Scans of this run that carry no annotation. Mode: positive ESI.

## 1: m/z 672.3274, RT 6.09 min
mz: [216.866, 225.928, 268.097, 269.101, 270.098, 287.124, 314.140, 315.144, 336.122, 337.127]
h: [15, 14, 100, 32, 12, 13, 62, 14, 20, 13]

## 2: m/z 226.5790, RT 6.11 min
mz: [97.996, 118.975, 134.018, 161.054, 184.118, 185.009, 190.050, 198.102, 212.106, 213.112]
h: [54, 61, 97, 47, 59, 57, 49, 55, 94, 100]

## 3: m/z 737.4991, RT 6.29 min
mz: [113.066, 155.047, 269.925, 433.156, 470.014, 482.136, 536.290, 587.333, 645.106, 737.503]
h: [15, 14, 14, 14, 16, 14, 11, 14, 15, 100]

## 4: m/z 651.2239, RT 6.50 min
mz: [258.984, 294.210, 336.120, 337.104, 337.227, 338.107, 351.293, 376.837, 449.063, 649.412]
h: [9, 7, 41, 100, 8, 29, 8, 9, 8, 11]

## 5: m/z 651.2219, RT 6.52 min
mz: [207.013, 286.828, 294.753, 303.146, 336.120, 337.104, 365.225, 551.091, 636.286, 649.324]
h: [11, 10, 11, 10, 22, 100, 9, 11, 10, 10]

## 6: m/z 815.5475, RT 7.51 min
mz: [244.906, 301.217, 383.075, 437.907, 537.392, 538.083, 538.394, 539.384, 756.549, 812.525]
h: [13, 12, 11, 13, 100, 12, 51, 12, 20, 13]

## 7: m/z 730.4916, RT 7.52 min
mz: [87.052, 111.098, 149.086, 176.178, 184.076, 185.080, 288.861, 305.212, 453.949, 551.510]
h: [9, 10, 10, 10, 100, 15, 10, 9, 8, 9]

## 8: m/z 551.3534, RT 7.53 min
mz: [164.930, 228.994, 277.210, 283.153, 301.145, 357.222, 371.163, 381.171, 445.203, 551.352]
h: [12, 13, 15, 12, 14, 13, 16, 12, 14, 100]

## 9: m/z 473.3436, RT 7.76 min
mz: [167.111, 169.018, 184.080, 212.952, 253.036, 274.836, 334.105, 344.220, 415.270, 473.341]
h: [11, 12, 16, 11, 11, 11, 14, 12, 16, 100]

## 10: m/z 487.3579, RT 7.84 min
mz: [162.143, 232.173, 332.146, 339.215, 412.790, 424.155, 436.314, 449.783, 461.011, 487.357]
h: [10, 9, 9, 11, 15, 9, 11, 10, 13, 100]

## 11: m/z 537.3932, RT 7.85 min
mz: [117.021, 148.863, 158.096, 184.074, 219.974, 326.856, 434.809, 475.113, 504.350, 537.392]
h: [9, 8, 8, 8, 7, 8, 7, 8, 10, 100]

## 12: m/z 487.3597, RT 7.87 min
mz: [90.069, 180.911, 184.074, 235.062, 326.184, 331.114, 331.831, 437.187, 485.332, 487.360]
h: [13, 13, 13, 13, 14, 12, 15, 13, 13, 100]

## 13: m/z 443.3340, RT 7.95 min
mz: [84.116, 97.072, 297.153, 297.246, 316.034, 355.223, 397.293, 436.332, 441.216, 443.335]
h: [8, 9, 9, 9, 8, 8, 9, 9, 9, 100]

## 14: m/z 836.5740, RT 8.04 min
mz: [145.108, 146.989, 184.071, 207.995, 320.220, 537.398, 557.140, 651.530, 653.551, 655.598]
h: [25, 19, 21, 29, 20, 26, 21, 100, 20, 19]

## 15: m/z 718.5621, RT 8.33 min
mz: [172.964, 184.042, 184.076, 185.076, 205.104, 228.898, 329.189, 379.907, 537.415, 577.513]
h: [10, 11, 100, 19, 12, 11, 11, 11, 10, 21]

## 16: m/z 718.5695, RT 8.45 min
mz: [104.114, 184.076, 197.088, 239.238, 251.133, 319.037, 389.107, 421.324, 577.506, 578.516]
h: [10, 100, 9, 10, 10, 10, 10, 10, 17, 14]

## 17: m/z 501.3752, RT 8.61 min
mz: [135.007, 137.116, 176.994, 235.004, 279.123, 328.105, 386.186, 442.231, 443.210, 501.378]
h: [9, 12, 10, 9, 10, 11, 9, 9, 9, 100]

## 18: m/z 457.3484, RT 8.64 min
mz: [125.098, 159.025, 185.033, 233.201, 265.051, 293.242, 306.282, 309.012, 389.302, 457.349]
h: [10, 8, 9, 9, 10, 11, 9, 8, 9, 100]

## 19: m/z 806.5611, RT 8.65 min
mz: [184.078, 216.936, 246.773, 424.778, 513.124, 538.244, 538.399, 559.216, 573.055, 623.496]
h: [100, 11, 12, 12, 11, 12, 19, 10, 11, 12]

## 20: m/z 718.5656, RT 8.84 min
mz: [109.113, 184.077, 214.097, 360.199, 437.291, 440.227, 549.486, 576.501, 577.516, 578.510]
h: [18, 100, 16, 15, 16, 14, 14, 19, 15, 26]

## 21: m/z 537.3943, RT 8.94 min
mz: [145.972, 166.098, 184.077, 282.279, 299.306, 311.291, 326.957, 503.328, 511.779, 537.393]
h: [7, 6, 5, 8, 8, 6, 5, 5, 5, 100]

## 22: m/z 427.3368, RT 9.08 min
mz: [126.069, 133.055, 169.165, 259.784, 309.174, 311.295, 324.334, 372.160, 373.349, 427.338]
h: [12, 14, 12, 16, 13, 25, 35, 12, 12, 100]

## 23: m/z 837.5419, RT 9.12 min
mz: [131.088, 184.075, 208.000, 342.298, 354.293, 651.532, 652.532, 653.550, 655.568, 835.582]
h: [18, 25, 29, 17, 16, 100, 44, 32, 26, 18]

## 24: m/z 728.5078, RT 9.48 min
mz: [81.078, 133.960, 184.077, 365.304, 523.462, 545.452, 585.525, 669.445, 670.465, 728.504]
h: [12, 7, 100, 11, 7, 8, 9, 14, 8, 10]

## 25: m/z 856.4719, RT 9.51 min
mz: [105.118, 208.002, 229.145, 251.130, 283.995, 288.186, 305.977, 473.230, 485.174, 587.502]
h: [14, 21, 13, 13, 14, 14, 100, 13, 12, 13]

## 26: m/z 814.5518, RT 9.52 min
mz: [184.077, 185.078, 189.114, 341.304, 403.785, 627.535, 628.537, 629.548, 810.605, 811.614]
h: [100, 12, 8, 11, 8, 24, 8, 22, 9, 8]

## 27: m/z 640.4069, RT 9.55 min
mz: [85.110, 155.101, 200.129, 203.130, 204.149, 229.147, 259.166, 262.224, 393.305, 640.405]
h: [18, 19, 24, 46, 22, 20, 19, 20, 19, 100]

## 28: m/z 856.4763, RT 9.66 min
mz: [126.076, 177.921, 184.074, 305.979, 306.981, 307.987, 457.242, 853.589, 854.453, 856.477]
h: [15, 15, 15, 100, 44, 15, 14, 19, 39, 23]

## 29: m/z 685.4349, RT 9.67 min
mz: [117.096, 184.085, 233.176, 311.298, 465.980, 503.243, 547.511, 653.471, 683.429, 685.434]
h: [15, 12, 12, 12, 13, 12, 14, 14, 18, 100]

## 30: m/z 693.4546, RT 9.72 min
mz: [184.076, 269.126, 318.654, 418.778, 437.213, 505.360, 577.113, 645.551, 691.446, 693.457]
h: [21, 11, 13, 11, 20, 12, 11, 13, 17, 100]

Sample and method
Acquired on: maXis
Sample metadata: method: extraction ethanol-water (9:1); C18 positive ESI; run type: pooled QC
Title: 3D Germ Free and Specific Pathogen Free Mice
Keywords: mouse
Repository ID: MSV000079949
